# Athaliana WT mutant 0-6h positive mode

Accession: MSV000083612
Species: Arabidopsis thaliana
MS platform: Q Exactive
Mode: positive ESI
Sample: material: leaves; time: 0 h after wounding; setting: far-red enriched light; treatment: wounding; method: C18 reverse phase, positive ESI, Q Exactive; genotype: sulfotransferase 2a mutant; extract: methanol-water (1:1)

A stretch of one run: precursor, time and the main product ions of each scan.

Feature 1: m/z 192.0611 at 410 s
          mz            I
=========================
     151.035           10
     146.030           17
     128.019          100
     118.035           10
     110.009            9
     105.004           32
     100.025           37
      86.993           28
      82.014           12
      68.983           18

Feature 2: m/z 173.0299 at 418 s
          mz            I
=========================
     173.030            4
     150.014           85
     132.004           19
     122.019          100
     104.009            7
      99.004           43
      97.008            8
      80.993           12
      78.998            9
      60.987           10

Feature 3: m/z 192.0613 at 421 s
          mz            I
=========================
     151.035           11
     146.060           12
     146.030           16
     128.019          100
     118.035            9
     105.003           32
     100.025           42
      86.993           29
      82.014           15
      68.983           16

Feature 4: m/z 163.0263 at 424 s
          mz            I
=========================
     140.030          100
     138.034            9
     131.006           14
     122.019            8
     102.953            6
      99.012           17
      97.938            8
      90.006            7
      62.991            6
      56.965           23

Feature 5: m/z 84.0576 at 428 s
          mz            I
=========================
      84.056          100
      67.030            2
      66.061            1
      56.050           15

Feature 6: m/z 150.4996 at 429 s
          mz            I
=========================
     146.030           12
     128.019          100
     118.035           18
     110.009           10
     105.004           65
     100.025           65
      86.993           42
      82.014           16
      68.983           29
      68.953           19

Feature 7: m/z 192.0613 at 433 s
          mz            I
=========================
     151.035           13
     146.030           17
     128.019          100
     118.035           10
     110.009           11
     105.004           32
     100.025           44
      86.993           29
      82.014           14
      68.983           18

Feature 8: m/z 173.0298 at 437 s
          mz            I
=========================
     173.030            5
     150.014           84
     132.004           17
     122.019          100
     104.009            4
      99.004           48
      97.008           12
      80.993            8
      78.998            9
      60.987            9

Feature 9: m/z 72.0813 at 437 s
          mz            I
=========================
      72.081          100
      57.058           16
      55.055           42

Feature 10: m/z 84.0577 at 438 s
          mz            I
=========================
      84.056          100
      67.030            1
      59.918            1
      56.050           14

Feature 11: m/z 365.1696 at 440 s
          mz            I
=========================
     255.112           27
     241.097            7
     212.091           54
     201.054            6
     194.081          100
     166.086           55
     152.071           99
     151.063           13
     137.047           13
     122.060            6

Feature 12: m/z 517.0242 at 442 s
          mz            I
=========================
     237.028           10
     219.017           13
     160.076           75
     145.052           24
     130.065          100
     117.058           14
     116.986           27
      98.976           57
      97.938           11
      56.965           45

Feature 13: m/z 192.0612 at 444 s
          mz            I
=========================
     151.035           10
     146.030           18
     128.019          100
     118.035            9
     110.009           12
     105.004           29
     100.025           43
      86.993           31
      82.014           18
      68.983           22

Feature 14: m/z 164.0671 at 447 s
          mz            I
=========================
     141.051           10
     141.033            3
     140.030            5
     136.045            5
     123.040           12
     118.035           44
     105.037           12
     100.025          100
      82.014           15

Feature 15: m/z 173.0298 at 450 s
          mz            I
=========================
     173.030            7
     150.014           89
     145.035            5
     132.003           19
     122.019          100
      99.004           53
      97.008           13
      80.993            8
      78.997            8
      60.987            8

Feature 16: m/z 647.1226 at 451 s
          mz            I
=========================
     351.086          100
     340.057            8
     308.067            8
     294.052            9
     265.049           14
     262.062           14
     248.046            8
     234.067            6
     220.052            8
     205.065           10

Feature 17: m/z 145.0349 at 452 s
          mz            I
=========================
     145.035            7
     122.019          100
     121.966           37
      97.008           34
      93.037           13
      89.039           19
      78.998           17
      75.027            7
      62.930           30
      60.987           14

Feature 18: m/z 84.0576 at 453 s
          mz            I
=========================
      84.056          100
      80.065            1
      67.030            3
      56.050           17

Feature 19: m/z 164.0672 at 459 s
          mz            I
=========================
     141.051            9
     141.033            4
     140.030            3
     136.045            5
     123.040           11
     118.035           41
     105.037            5
     100.025          100
      82.014           17

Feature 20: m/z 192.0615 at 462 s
          mz            I
=========================
     151.035           10
     146.030           14
     128.019          100
     118.035            9
     110.009            9
     105.004           33
     100.025           38
      86.993           31
      82.014           14
      68.983           18

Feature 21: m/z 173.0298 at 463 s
          mz            I
=========================
     173.030            6
     150.014           89
     145.035            5
     132.004           20
     122.019          100
      99.004           51
      97.008           12
      80.993            9
      78.998           10
      60.987            8

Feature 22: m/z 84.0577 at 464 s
          mz            I
=========================
      84.056          100
      67.030            3
      56.050           20

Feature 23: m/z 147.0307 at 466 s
          mz            I
=========================
     147.031           11
     142.025           11
     124.015          100
     123.965           21
     122.019            5
      97.008           19
      78.998           10
      64.928           19
      60.987            9
      56.058            4

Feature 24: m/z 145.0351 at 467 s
          mz            I
=========================
     145.035            5
     122.019          100
     121.966           20
     104.009            3
      99.004            3
      97.008           17
      78.998           17
      75.027            3
      62.930           15
      60.987           18

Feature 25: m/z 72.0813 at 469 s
          mz            I
=========================
      72.081          100
      57.058           16
      55.055           41

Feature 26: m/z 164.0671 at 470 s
          mz            I
=========================
     141.051           10
     140.030            3
     136.045            7
     123.040           12
     118.035           46
     105.037            5
     100.025          100
      82.014           13

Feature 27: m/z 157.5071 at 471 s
          mz            I
=========================
     149.931           13
     131.974           20
     131.920           16
     125.003           14
     113.964           57
     111.985           30
      97.008           15
      72.938           42
      70.958           24
      55.055          100

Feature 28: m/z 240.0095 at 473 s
          mz            I
=========================
     240.010           57
     222.054           11
     199.038           94
     181.027           29
     144.991           40
     119.053           24
     114.037           24
      71.991           72
      65.006            8
      55.055          100

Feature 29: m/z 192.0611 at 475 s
          mz            I
=========================
     151.035           13
     146.030           17
     128.019          100
     118.035           10
     110.009           12
     105.004           31
     100.025           43
      86.993           31
      82.014           13
      68.983           19

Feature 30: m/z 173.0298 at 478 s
          mz            I
=========================
     173.030            5
     150.014           83
     132.004           21
     122.019          100
     104.009            7
      99.004           42
      97.008            7
      80.993           14
      78.998           10
      60.987           12

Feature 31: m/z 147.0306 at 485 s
          mz            I
=========================
     147.031            9
     142.025            8
     124.015          100
     123.965           18
     122.019            4
      97.008           16
      78.998           11
      64.928           17
      60.987           14
      56.058            4

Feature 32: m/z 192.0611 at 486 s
          mz            I
=========================
     151.035           13
     146.030           17
     128.019          100
     118.035           12
     110.009           10
     105.004           34
     100.025           45
      86.993           30
      82.014           14
      68.983           18

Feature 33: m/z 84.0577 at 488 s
          mz            I
=========================
      84.056          100
      59.077            1
      56.050           18
      51.028            1

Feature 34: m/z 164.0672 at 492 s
          mz            I
=========================
     141.051            9
     141.033            4
     140.030            4
     136.045            6
     123.040           13
     118.035           46
     105.037            4
     100.025          100
      82.014           15

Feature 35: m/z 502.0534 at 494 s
          mz            I
=========================
     332.962           22
     327.104            4
     304.089           27
     286.078           21
     177.007            7
     158.996           12
     134.996           11
     116.986           46
      98.976          100
      56.965           33

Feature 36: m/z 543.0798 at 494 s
          mz            I
=========================
     332.962           25
     327.105            5
     304.089           32
     286.078           24
     177.007            6
     158.996            8
     134.997           11
     116.986           46
      98.976          100
      56.965           37

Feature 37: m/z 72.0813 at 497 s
          mz            I
=========================
      72.081          100
      57.058           16
      55.055           45

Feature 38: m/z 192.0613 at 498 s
          mz            I
=========================
     151.035           12
     146.030           20
     128.019          100
     118.035           11
     110.009           10
     105.003           33
     100.025           43
      86.993           35
      82.014           13
      68.983           19

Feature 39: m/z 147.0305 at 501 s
          mz            I
=========================
     147.031           11
     142.025           12
     124.015          100
     123.964           21
      99.004            4
      97.008           21
      78.998           12
      64.928           20
      60.987           11
      56.058            4

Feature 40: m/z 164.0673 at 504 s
          mz            I
=========================
     141.051           10
     140.030            4
     136.045            5
     123.040           13
     118.035           42
     100.025          100
      82.014           14

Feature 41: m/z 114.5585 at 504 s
          mz            I
=========================
     100.025            8
      80.035            4
      71.030          100
      62.024           20

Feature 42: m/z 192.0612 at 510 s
          mz            I
=========================
     151.035           15
     146.030           15
     128.019          100
     118.035           11
     110.009           10
     105.004           33
     100.025           41
      86.993           33
      82.014           13
      68.983           20

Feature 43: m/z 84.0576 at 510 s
          mz            I
=========================
      84.056          100
      67.030            2
      56.050           21

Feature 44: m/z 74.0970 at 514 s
          mz            I
=========================
      74.097          100
      60.080            1
      59.003            1
      57.071            2
      57.034            4
      56.050           12

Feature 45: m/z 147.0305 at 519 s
          mz            I
=========================
     147.031           13
     142.025           11
     124.015          100
     123.964           19
     122.019            5
      99.004            3
      97.008           18
      78.998           12
      64.928           17
      60.987           10

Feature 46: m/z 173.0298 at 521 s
          mz            I
=========================
     173.030            7
     150.014           83
     145.035            5
     132.004           18
     122.019          100
      99.004           48
      97.008           12
      80.993            9
      78.998           10
      60.987           10

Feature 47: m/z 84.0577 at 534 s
          mz            I
=========================
      84.056          100
      67.030            3
      56.050           17
      50.989            1

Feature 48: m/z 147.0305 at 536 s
          mz            I
=========================
     147.031           14
     142.025           11
     124.015          100
     123.964           18
     122.019            4
      97.008           20
      78.998           11
      64.928           19
      60.987            9

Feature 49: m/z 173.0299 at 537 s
          mz            I
=========================
     173.030            7
     150.014           85
     132.004           18
     122.019          100
     104.009            5
      99.004           47
      97.008           10
      80.993            9
      78.998           10
      60.987            9

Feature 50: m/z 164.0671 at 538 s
          mz            I
=========================
     141.051            9
     141.033            4
     140.030            4
     136.045            4
     123.040           14
     118.035           42
     105.037            3
     100.025          100
      82.014           18

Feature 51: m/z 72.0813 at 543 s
          mz            I
=========================
      72.081          100
      57.058           15
      55.055           44

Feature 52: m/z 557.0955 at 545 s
          mz            I
=========================
     341.120            5
     332.961           20
     318.104           20
     300.094           39
     242.088            5
     158.996            9
     134.996            9
     116.986           39
      98.976          100
      56.965           42

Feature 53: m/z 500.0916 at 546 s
          mz            I
=========================
     302.127           26
     284.116          100
     276.093           22
     161.029           32
     158.996           52
     143.019           47
     134.996           31
     119.019           61
     116.986           29
     101.009           45

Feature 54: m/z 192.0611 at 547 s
          mz            I
=========================
     151.035           16
     146.030           15
     128.019          100
     118.035           10
     110.009           11
     105.004           29
     100.025           39
      86.993           29
      82.014           15
      68.983           24

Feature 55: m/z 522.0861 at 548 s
          mz            I
=========================
     522.086            4
     422.124            6
     336.962            5
     280.078           11
     241.011            7
     165.013            6
     147.023            6
     142.938          100
     104.993           18
      69.070            5

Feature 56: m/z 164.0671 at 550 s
          mz            I
=========================
     141.051            9
     140.030            3
     136.046            4
     123.040           16
     118.035           41
     105.037            3
     100.025          100
      82.014           13

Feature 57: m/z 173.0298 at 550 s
          mz            I
=========================
     173.030            8
     150.014           86
     132.004           21
     122.019          100
     104.009            8
      99.004           45
      97.008            8
      80.993           12
      78.998            8
      60.987           11

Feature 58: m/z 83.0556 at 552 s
          mz            I
=========================
      68.097            8
      67.030           13
      66.669            7
      65.617            8
      61.374            9
      56.050          100
      54.154            8
      53.446            8
      52.621            7
      52.601            8

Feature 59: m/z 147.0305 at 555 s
          mz            I
=========================
     147.031           13
     142.025           10
     124.015          100
     123.964           19
     122.019            5
      99.004            3
      97.008           20
      78.998           13
      64.928           18
      60.987            8

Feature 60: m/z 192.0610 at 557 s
          mz            I
=========================
     151.035           16
     146.030           19
     128.019          100
     118.035           10
     110.009           10
     105.004           34
     100.025           43
      86.993           37
      82.014           14
      68.983           17
